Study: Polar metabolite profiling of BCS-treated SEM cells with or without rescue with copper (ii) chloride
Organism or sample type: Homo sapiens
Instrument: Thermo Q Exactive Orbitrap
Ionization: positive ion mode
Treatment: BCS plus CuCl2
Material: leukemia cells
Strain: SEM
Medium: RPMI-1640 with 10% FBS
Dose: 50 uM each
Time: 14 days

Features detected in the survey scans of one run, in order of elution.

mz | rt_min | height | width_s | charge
834.282 | 18.53 | 3.5e5 | 19 | -
870.694 | 18.53 | 3.1e5 | 19 | -
815.743 | 18.53 | 2.8e5 | 19 | -
332.915 | 18.53 | 2.7e5 | 16 | -
266.944 | 18.53 | 2.6e5 | 19 | -
602.348 | 18.53 | 2.5e5 | 16 | -
843.295 | 18.53 | 2.4e5 | 18 | 2
675.333 | 18.53 | 2.4e5 | 12 | -
837.720 | 18.53 | 2.3e5 | 10 | -
961.723 | 18.53 | 2.2e5 | 16 | -
919.734 | 18.53 | 2.2e5 | 18 | -
528.887 | 18.53 | 2.1e5 | 18 | -
929.255 | 18.53 | 2.1e5 | 19 | 2
226.936 | 18.53 | 1.9e5 | 38 | -
890.704 | 18.53 | 1.8e5 | 18 | -
106.971 | 18.53 | 1.6e5 | 34 | -
77.642 | 18.53 | 1.6e5 | 12 | -
75.200 | 18.53 | 1.5e5 | 12 | -
72.757 | 18.53 | 1.3e5 | 19 | -
112.112 | 18.53 | 1.3e5 | 61 | -
91.420 | 18.53 | 1.3e5 | 20 | -
332.868 | 18.53 | 1.2e5 | 15 | -
86.974 | 18.53 | 1.2e5 | 9 | -
226.951 | 18.53 | 1.2e5 | 10 | -
886.759 | 18.55 | 7.2e5 | 15 | -
645.807 | 18.55 | 7.1e5 | 16 | -
802.779 | 18.55 | 6.9e5 | 19 | -
813.770 | 18.55 | 6.6e5 | 16 | -
778.823 | 18.55 | 6.5e5 | 19 | -
842.793 | 18.55 | 6.4e5 | 18 | 1
625.782 | 18.55 | 6.2e5 | 10 | -
888.733 | 18.55 | 5.8e5 | 13 | -
937.773 | 18.55 | 5.7e5 | 23 | -
655.328 | 18.55 | 4.8e5 | 16 | 2
740.781 | 18.55 | 4.3e5 | 19 | -
286.928 | 18.55 | 3.5e5 | 37 | -
854.286 | 18.55 | 3.4e5 | 20 | 2
102.974 | 18.55 | 3.3e5 | 19 | -
173.078 | 18.55 | 3.1e5 | 26 | -
442.899 | 18.55 | 2.8e5 | 22 | -
426.866 | 18.55 | 2.7e5 | 23 | -
356.912 | 18.55 | 2.5e5 | 19 | -
166.975 | 18.55 | 2.5e5 | 32 | -
708.307 | 18.55 | 2.5e5 | 19 | 2
877.740 | 18.55 | 2.4e5 | 20 | -
72.758 | 18.55 | 2.3e5 | 22 | -
689.768 | 18.55 | 2.2e5 | 13 | -
70.754 | 18.55 | 2.0e5 | 15 | -
822.737 | 18.55 | 2.0e5 | 16 | -
857.731 | 18.55 | 1.8e5 | 7 | -
517.864 | 18.55 | 1.8e5 | 20 | -
70.315 | 18.55 | 1.7e5 | 12 | -
73.196 | 18.55 | 1.6e5 | 12 | -
100.752 | 18.55 | 1.6e5 | 19 | -
317.915 | 18.55 | 1.5e5 | 7 | -
444.850 | 18.55 | 1.4e5 | 31 | -
950.731 | 18.58 | 7.4e5 | 19 | -
866.750 | 18.58 | 7.2e5 | 18 | -
583.809 | 18.58 | 6.9e5 | 18 | -
954.677 | 18.58 | 5.8e5 | 20 | -
413.859 | 18.58 | 5.4e5 | 19 | -
855.757 | 18.58 | 5.2e5 | 13 | -
910.717 | 18.58 | 4.8e5 | 18 | -
824.761 | 18.58 | 4.5e5 | 16 | -
835.754 | 18.58 | 3.9e5 | 18 | -
572.803 | 18.58 | 3.8e5 | 22 | -
970.740 | 18.58 | 3.5e5 | 19 | -
320.903 | 18.58 | 3.3e5 | 20 | -
792.287 | 18.58 | 3.3e5 | 18 | 2
711.750 | 18.58 | 3.2e5 | 20 | -
504.849 | 18.58 | 2.8e5 | 18 | -
845.268 | 18.58 | 2.7e5 | 10 | 2
721.773 | 18.58 | 2.7e5 | 13 | -
316.919 | 18.58 | 2.7e5 | 20 | -
678.764 | 18.58 | 2.4e5 | 20 | -
635.317 | 18.58 | 2.2e5 | 16 | -
899.725 | 18.58 | 2.1e5 | 15 | -
194.116 | 18.58 | 2.1e5 | 26 | -
991.754 | 18.58 | 2.0e5 | 13 | -
442.873 | 18.58 | 1.7e5 | 23 | -
571.347 | 18.58 | 1.7e5 | 13 | -
960.252 | 18.58 | 1.6e5 | 18 | -
254.932 | 18.58 | 1.4e5 | 18 | -
710.279 | 18.58 | 1.4e5 | 7 | -
249.185 | 18.58 | 1.2e5 | 21 | -
88.978 | 18.58 | 1.2e5 | 12 | -
466.855 | 18.60 | 7.7e5 | 19 | -
559.853 | 18.60 | 7.5e5 | 13 | -
464.857 | 18.60 | 6.2e5 | 20 | -
477.844 | 18.60 | 6.0e5 | 19 | -
932.699 | 18.60 | 5.6e5 | 16 | -
509.849 | 18.60 | 5.2e5 | 16 | -
425.866 | 18.60 | 5.2e5 | 20 | -
615.809 | 18.60 | 4.0e5 | 23 | 1
866.717 | 18.60 | 3.9e5 | 15 | -
781.297 | 18.60 | 3.8e5 | 15 | -
709.778 | 18.60 | 3.8e5 | 23 | -
84.963 | 18.60 | 3.1e5 | 6 | -
697.316 | 18.60 | 2.9e5 | 19 | -
613.335 | 18.60 | 2.9e5 | 20 | 2
447.346 | 18.60 | 2.7e5 | 20 | -
213.146 | 18.60 | 2.6e5 | 23 | -
624.326 | 18.60 | 2.6e5 | 10 | -
422.884 | 18.60 | 2.5e5 | 18 | -
896.279 | 18.60 | 2.5e5 | 6 | -
921.707 | 18.60 | 2.5e5 | 15 | -
527.886 | 18.60 | 2.4e5 | 23 | -
969.772 | 18.60 | 2.1e5 | 18 | -
593.329 | 18.60 | 2.0e5 | 19 | -
142.967 | 18.60 | 1.6e5 | 22 | -
647.778 | 18.60 | 1.5e5 | 19 | -
315.936 | 18.60 | 1.4e5 | 18 | -
898.252 | 18.60 | 1.2e5 | 6 | -
959.750 | 18.62 | 6.7e5 | 16 | -
212.033 | 18.62 | 5.5e5 | 29 | -
234.908 | 18.62 | 5.4e5 | 25 | -
939.745 | 18.62 | 4.2e5 | 15 | -
625.798 | 18.62 | 4.2e5 | 19 | -
979.760 | 18.62 | 3.8e5 | 20 | -
926.780 | 18.62 | 3.5e5 | 18 | -
128.943 | 18.62 | 3.2e5 | 23 | -
217.104 | 18.62 | 2.9e5 | 18 | -
949.260 | 18.62 | 2.6e5 | 15 | -
234.933 | 18.62 | 2.4e5 | 9 | -
718.827 | 18.62 | 2.2e5 | 19 | -
438.878 | 18.62 | 2.0e5 | 18 | -
550.870 | 18.62 | 2.0e5 | 18 | -
372.906 | 18.62 | 1.4e5 | 20 | -
949.760 | 18.62 | 1.3e5 | 10 | -
274.898 | 18.65 | 5.1e5 | 22 | -
128.964 | 18.65 | 3.6e5 | 25 | -
128.245 | 18.65 | 3.3e5 | 23 | -
532.832 | 18.65 | 2.2e5 | 9 | -
352.899 | 18.65 | 1.5e5 | 32 | -
316.905 | 18.65 | 1.3e5 | 25 | -
759.313 | 18.65 | 9.7e4 | 13 | -
129.668 | 18.67 | 3.5e5 | 22 | -
128.937 | 18.67 | 3.3e5 | 16 | -
865.277 | 18.67 | 3.2e5 | 16 | -
413.265 | 18.67 | 3.2e5 | 28 | -
484.842 | 18.67 | 2.3e5 | 29 | -
250.949 | 18.67 | 2.2e5 | 23 | -
292.908 | 18.67 | 1.8e5 | 31 | -
202.922 | 18.67 | 1.8e5 | 26 | -
163.075 | 18.67 | 1.7e5 | 84 | -
249.964 | 18.67 | 1.2e5 | 25 | -
150.128 | 18.70 | 1.2e5 | 19 | -
171.099 | 18.70 | 8.9e4 | 13 | -
378.903 | 18.72 | 1.4e5 | 15 | -
220.956 | 18.72 | 1.1e5 | 9 | -
234.077 | 18.75 | 7.7e5 | 41 | -
136.112 | 18.75 | 1.5e5 | 79 | -
415.008 | 18.75 | 1.2e5 | 84 | -
100.112 | 18.75 | 1.2e5 | 79 | -
268.893 | 18.75 | 1.2e5 | 9 | -
175.090 | 18.75 | 1.2e5 | 87 | -
107.070 | 18.75 | 1.1e5 | 78 | -
120.056 | 18.75 | 8.6e4 | 81 | -
484.894 | 18.77 | 3.1e5 | 37 | -
206.943 | 18.77 | 1.5e5 | 18 | -
128.993 | 18.77 | 1.3e5 | 7 | -
308.885 | 18.77 | 8.1e4 | 9 | -
252.997 | 18.77 | 8.0e4 | 76 | -
169.122 | 18.77 | 7.3e4 | 75 | -
172.116 | 18.77 | 6.8e4 | 75 | -
253.104 | 18.79 | 9.4e4 | 54 | -
416.000 | 18.79 | 8.6e4 | 18 | -
113.107 | 18.79 | 8.1e4 | 18 | -
280.162 | 18.79 | 6.6e4 | 73 | -
180.964 | 18.82 | 6.2e5 | 43 | -
218.948 | 18.82 | 1.2e5 | 19 | -
192.138 | 18.84 | 6.7e4 | 72 | -
140.971 | 18.87 | 6.3e5 | 46 | -
130.159 | 18.87 | 8.6e4 | 72 | -
177.055 | 18.87 | 8.1e4 | 72 | -
179.035 | 18.87 | 7.0e4 | 21 | -
187.180 | 18.87 | 6.4e4 | 75 | -
125.071 | 18.87 | 6.4e4 | 73 | -
153.091 | 18.89 | 1.2e5 | 75 | -
151.112 | 18.89 | 9.4e4 | 70 | -
100.076 | 18.89 | 8.8e4 | 23 | -
228.232 | 18.89 | 6.8e4 | 73 | -
84.911 | 18.92 | 1.1e5 | 17 | -
190.050 | 18.92 | 8.2e4 | 75 | -
123.080 | 18.92 | 7.0e4 | 75 | -
327.077 | 18.92 | 6.2e4 | 73 | -
568.782 | 18.94 | 2.3e5 | 9 | -
502.812 | 18.94 | 2.3e5 | 9 | -
692.778 | 18.94 | 1.1e5 | 6 | -
502.838 | 18.94 | 1.0e5 | 8 | -
524.819 | 18.94 | 1.0e5 | 8 | -
670.800 | 18.94 | 9.6e4 | 9 | -
608.802 | 18.94 | 9.3e4 | 8 | -
674.741 | 18.94 | 8.0e4 | 6 | -
608.775 | 18.94 | 7.8e4 | 9 | -
714.762 | 18.94 | 7.6e4 | 6 | -
652.764 | 18.94 | 7.1e4 | 8 | -
710.216 | 18.94 | 6.9e4 | 18 | -
648.817 | 18.94 | 6.8e4 | 6 | -
356.855 | 18.97 | 6.9e5 | 11 | -
